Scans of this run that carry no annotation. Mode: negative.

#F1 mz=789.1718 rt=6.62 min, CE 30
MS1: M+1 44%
[
116.9290:686
152.9963:600
255.2335:326
270.8145:238
281.2491:754
283.2652:1000
295.2649:266
431.1985:279
431.4704:254
503.0886:291
]

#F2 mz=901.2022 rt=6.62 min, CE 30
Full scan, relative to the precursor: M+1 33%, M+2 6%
[
515.0888:589
535.0971:644
555.1015:890
575.1088:1000
595.1156:869
615.1221:885
635.1281:616
655.1336:522
675.1396:590
695.1505:435
]

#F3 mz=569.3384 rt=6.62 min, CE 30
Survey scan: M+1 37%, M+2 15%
[
283.2646:71
284.2694:26
391.2351:1000
392.2376:124
505.3211:27
523.3349:34
]

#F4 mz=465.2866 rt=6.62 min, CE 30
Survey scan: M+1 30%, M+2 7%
[
61.9887:1000
67.9587:408
94.9998:315
147.8331:318
166.9072:319
210.7988:327
406.2346:479
407.2333:689
]

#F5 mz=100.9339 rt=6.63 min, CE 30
[
41.0222:6
59.0139:10
73.0296:8
77.9972:6
100.9340:1000
]

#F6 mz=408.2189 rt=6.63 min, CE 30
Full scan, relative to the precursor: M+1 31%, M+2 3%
[
272.0937:168
273.0764:109
284.1422:26
311.1554:97
312.1370:37
338.1616:19
339.1516:63
340.1313:33
391.2358:117
408.2200:1000
]

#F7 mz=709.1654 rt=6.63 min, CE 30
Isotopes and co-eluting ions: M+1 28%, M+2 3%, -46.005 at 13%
[
241.2188:831
242.2220:497
383.0705:499
388.9688:1000
443.0889:619
463.0947:690
523.1215:740
541.2521:672
583.3034:968
651.3492:630
]

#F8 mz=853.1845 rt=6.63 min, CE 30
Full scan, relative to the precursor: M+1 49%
[
134.8955:1000
193.1682:638
281.2517:719
293.0587:603
301.9743:781
388.2997:718
521.0784:670
527.0952:690
647.1206:725
]

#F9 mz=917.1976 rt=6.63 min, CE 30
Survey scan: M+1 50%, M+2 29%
[
116.9288:1000
257.9825:425
426.8855:445
472.8303:520
485.0651:879
611.1155:847
651.1199:520
671.1284:806
]

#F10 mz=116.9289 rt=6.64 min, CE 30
[
99.9260:21
116.9289:1000
]

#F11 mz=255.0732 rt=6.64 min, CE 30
[
54.1462:931
59.2018:1000
71.8690:926
99.7842:1000
]

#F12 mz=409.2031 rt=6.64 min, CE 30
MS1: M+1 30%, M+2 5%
[
272.0938:55
273.0765:206
284.1428:41
311.1526:20
312.1359:74
339.1537:18
340.1312:72
391.2353:257
392.2373:28
409.2026:1000
]

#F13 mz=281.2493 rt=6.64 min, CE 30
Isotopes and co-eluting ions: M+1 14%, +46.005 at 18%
[
218.8513:26
281.2493:1000
]

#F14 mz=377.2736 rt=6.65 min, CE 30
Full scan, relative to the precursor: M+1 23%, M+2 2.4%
[
60.9972:839
133.9767:1000
236.1012:859
256.9165:928
]

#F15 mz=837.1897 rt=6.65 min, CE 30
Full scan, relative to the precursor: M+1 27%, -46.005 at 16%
[
116.9290:461
471.0858:604
491.0904:629
511.0977:819
531.0945:1000
551.1074:878
571.1095:785
591.1211:535
611.1299:563
631.1352:611
]

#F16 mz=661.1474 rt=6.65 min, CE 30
[
241.2178:153
271.0634:284
312.1400:205
381.2090:345
407.1859:812
425.1991:380
511.1691:1000
525.2592:172
529.1821:230
577.2844:275
]

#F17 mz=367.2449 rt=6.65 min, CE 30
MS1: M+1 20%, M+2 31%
[
65.9534:535
231.0675:1000
283.1010:801
298.1238:952
]

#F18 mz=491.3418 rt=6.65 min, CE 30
[
433.2644:1000
434.2662:139
]

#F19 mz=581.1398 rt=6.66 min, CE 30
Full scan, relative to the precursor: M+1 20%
[
175.1065:678
390.0211:659
423.1473:652
497.2755:598
535.1406:1000
]

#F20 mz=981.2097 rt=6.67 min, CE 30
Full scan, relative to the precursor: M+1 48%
[
116.9295:542
279.2329:734
489.0579:741
549.0798:617
589.0927:556
615.1043:823
635.1205:772
655.1200:1000
675.1261:699
715.1341:780
]

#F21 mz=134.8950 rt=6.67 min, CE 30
[
134.8687:20
134.8951:1000
134.9161:6
134.9221:6
134.9397:6
]

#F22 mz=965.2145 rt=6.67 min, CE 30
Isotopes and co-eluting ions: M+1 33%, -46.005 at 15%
[
539.0911:464
559.0939:462
579.0988:763
599.1110:970
619.1162:1000
639.1204:938
659.1298:843
679.1329:645
699.1443:467
719.1456:519
]

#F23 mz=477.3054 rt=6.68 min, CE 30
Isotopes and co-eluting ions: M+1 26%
[
53.0347:50
53.0410:22
96.9604:59
281.2486:10
341.0703:6
477.2993:1000
]

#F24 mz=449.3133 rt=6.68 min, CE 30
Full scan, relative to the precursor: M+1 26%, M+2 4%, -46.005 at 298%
[
69.6543:341
134.9095:352
271.0350:1000
]

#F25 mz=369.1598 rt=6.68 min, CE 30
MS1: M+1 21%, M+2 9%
[
58.0403:53
68.9490:66
168.9895:336
209.0682:57
307.2728:66
314.3717:54
323.1543:179
323.3334:1000
351.3318:58
]

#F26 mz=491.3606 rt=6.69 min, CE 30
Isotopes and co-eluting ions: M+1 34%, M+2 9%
[
433.2644:1000
434.2665:136
]

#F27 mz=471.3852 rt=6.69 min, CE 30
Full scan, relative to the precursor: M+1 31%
[
61.9886:25
176.1148:11
379.2712:13
408.2266:19
471.3892:1000
]

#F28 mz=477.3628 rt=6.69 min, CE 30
[
53.0351:58
53.0415:49
54.0379:10
56.0555:9
70.9688:11
96.9604:132
218.1127:11
229.8069:10
281.2502:12
477.3666:1000
]

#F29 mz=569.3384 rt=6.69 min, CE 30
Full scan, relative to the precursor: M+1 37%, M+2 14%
[
283.2651:78
284.2682:29
391.2350:1000
392.2373:115
505.3215:27
523.3326:50
]

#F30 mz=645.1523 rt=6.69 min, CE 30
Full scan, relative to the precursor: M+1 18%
[
114.9263:123
255.2316:127
381.2057:116
399.0817:111
407.1872:350
425.1961:196
512.1711:215
513.1696:265
598.5609:114
627.5215:1000
]

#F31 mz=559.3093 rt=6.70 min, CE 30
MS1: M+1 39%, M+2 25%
[
100.9585:250
162.0331:524
172.8220:234
283.2640:576
284.2653:288
391.2353:1000
489.9813:239
559.3046:394
]

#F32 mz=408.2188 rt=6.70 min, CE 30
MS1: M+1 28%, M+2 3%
[
272.0937:172
273.0764:107
284.1429:24
311.1546:90
312.1350:38
339.1503:73
340.1328:30
381.2081:23
391.2349:131
408.2199:1000
]

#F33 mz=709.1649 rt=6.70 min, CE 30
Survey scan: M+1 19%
[
241.2184:1000
242.2218:568
255.2337:553
279.2347:347
388.9690:459
443.0878:344
463.0930:355
541.2518:508
583.3022:391
651.3455:277
]

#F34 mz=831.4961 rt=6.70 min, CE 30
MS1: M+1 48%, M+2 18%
[
168.0436:109
225.0080:82
279.2337:556
280.2371:142
281.2492:283
283.2650:262
284.2688:53
424.2139:55
771.6408:357
831.4964:1000
]

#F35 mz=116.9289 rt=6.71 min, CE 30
[
99.9260:20
116.9289:1000
]

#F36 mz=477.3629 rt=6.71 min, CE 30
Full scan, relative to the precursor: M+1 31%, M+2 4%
[
53.0350:8
53.0414:41
96.9604:126
98.9564:6
281.2507:14
346.9225:6
388.9719:9
477.3669:1000
]

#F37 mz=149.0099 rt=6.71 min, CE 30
[
41.9987:25
81.8107:11
106.0051:22
149.0100:1000
]

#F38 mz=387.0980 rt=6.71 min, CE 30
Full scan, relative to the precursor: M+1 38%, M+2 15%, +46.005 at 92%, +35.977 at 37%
[
52.7292:731
53.0761:731
70.7828:879
84.6151:1000
88.6348:710
96.7306:707
125.7667:744
146.9079:766
217.5427:702
]

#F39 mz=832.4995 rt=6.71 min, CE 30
[
168.0435:158
225.0081:93
279.2337:201
280.2371:137
281.2491:1000
283.2648:411
424.2137:90
771.6411:326
772.6441:236
832.4992:786
]

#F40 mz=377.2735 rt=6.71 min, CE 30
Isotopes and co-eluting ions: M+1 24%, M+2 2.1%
[
121.0800:809
266.1087:1000
358.2873:972
]

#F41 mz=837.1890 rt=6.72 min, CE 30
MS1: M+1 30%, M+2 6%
[
116.9284:689
225.0066:677
241.0112:775
269.2491:957
283.2619:636
491.0849:728
511.0946:697
531.0980:1000
551.1049:914
571.1092:558
]

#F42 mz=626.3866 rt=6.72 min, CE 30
[
323.0928:49
337.1090:52
407.1876:129
409.2020:47
423.1821:84
490.2641:136
491.2548:104
518.3008:102
609.3590:60
626.3850:1000
]

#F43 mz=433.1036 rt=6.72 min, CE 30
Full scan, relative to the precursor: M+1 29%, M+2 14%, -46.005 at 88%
[
119.1340:843
149.9299:959
156.0192:1000
237.2963:889
]

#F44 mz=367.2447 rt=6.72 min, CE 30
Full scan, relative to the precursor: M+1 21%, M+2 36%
[
67.0097:405
231.0653:750
253.8355:361
283.0989:641
298.1226:1000
348.2607:623
]

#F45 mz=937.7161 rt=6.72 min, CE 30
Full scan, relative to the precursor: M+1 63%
[
100.9339:347
116.9289:1000
253.2178:164
255.2327:282
279.2335:689
280.2383:164
281.2494:340
541.2103:182
627.2561:182
749.4551:288
]

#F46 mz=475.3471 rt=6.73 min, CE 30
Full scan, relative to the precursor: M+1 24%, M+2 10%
[
96.9603:26
248.1874:12
262.1219:15
343.0728:17
431.1968:23
475.3476:1000
]

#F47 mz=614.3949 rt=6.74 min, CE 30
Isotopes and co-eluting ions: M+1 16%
[
273.0778:76
281.2488:38
283.2657:31
381.2073:123
382.2107:94
396.1954:46
409.2024:359
410.2062:249
478.2685:49
614.3936:1000
]

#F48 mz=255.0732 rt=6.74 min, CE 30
[
84.0267:956
107.9953:1000
202.2256:807
238.1852:914
]

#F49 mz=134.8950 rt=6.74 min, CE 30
[
134.8686:23
134.8951:1000
134.9160:6
134.9222:7
134.9396:6
]

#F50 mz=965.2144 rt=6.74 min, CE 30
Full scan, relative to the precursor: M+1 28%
[
116.9288:443
539.0880:536
559.0955:477
579.1030:642
599.1125:960
619.1174:792
639.1235:1000
659.1298:740
679.1360:663
739.1550:492
]

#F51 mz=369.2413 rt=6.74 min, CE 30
[
138.9308:54
168.9904:172
323.1542:177
323.2880:37
323.3326:1000
]

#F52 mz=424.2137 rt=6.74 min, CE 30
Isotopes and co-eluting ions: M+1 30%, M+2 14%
[
261.0778:150
273.0780:53
288.0886:141
289.0725:646
312.1369:65
323.0946:177
354.1480:57
381.2106:147
407.1871:172
424.2167:1000
]

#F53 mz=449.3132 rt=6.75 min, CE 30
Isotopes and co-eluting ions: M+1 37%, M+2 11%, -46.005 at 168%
[
53.9325:335
58.0552:329
96.8927:383
116.9011:400
134.9547:323
197.2454:331
269.0319:495
271.0348:1000
391.2193:622
]

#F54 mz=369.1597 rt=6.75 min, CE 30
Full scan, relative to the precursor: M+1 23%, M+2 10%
[
58.0477:34
71.9590:36
168.9901:143
209.0674:100
323.1547:145
323.3330:1000
324.3361:49
341.2138:41
]

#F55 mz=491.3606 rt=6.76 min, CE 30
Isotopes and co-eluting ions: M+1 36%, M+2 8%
[
96.9612:27
433.2643:1000
434.2657:120
]

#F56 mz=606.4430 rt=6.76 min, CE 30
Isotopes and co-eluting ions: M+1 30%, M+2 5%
[
255.2332:5
257.2138:14
409.2048:6
606.4425:1000
]

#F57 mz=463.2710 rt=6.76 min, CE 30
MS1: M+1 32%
[
61.9888:389
143.0364:271
331.0011:522
349.0148:264
405.2318:1000
]

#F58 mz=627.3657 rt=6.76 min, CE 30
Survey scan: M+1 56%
[
323.0923:283
407.1866:629
409.2069:520
423.1821:331
449.2343:310
490.2598:1000
491.2599:897
518.3005:764
519.3013:424
558.3037:437
]

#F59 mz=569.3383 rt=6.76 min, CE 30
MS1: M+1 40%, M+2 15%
[
283.2646:68
391.2351:1000
392.2370:122
505.3219:27
523.3325:48
]

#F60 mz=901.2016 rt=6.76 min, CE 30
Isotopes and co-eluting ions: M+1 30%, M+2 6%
[
114.9346:285
116.9291:670
535.0958:215
555.1069:196
575.1060:290
595.1133:306
655.1388:185
675.1442:177
750.4619:203
842.5361:1000
]

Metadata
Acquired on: Thermo Orbitrap Exploris 120
This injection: treatment: thermophilic isolate inoculated, 55 C for 48 hours; method: negative ion mode; strain: isolate CR2; material: sterilized milk culture; group: thermophile; chromatography: Reversed phase; ACQUITY UPLC HSS T3 (150 x 2.1mm,1.8um)
Dataset: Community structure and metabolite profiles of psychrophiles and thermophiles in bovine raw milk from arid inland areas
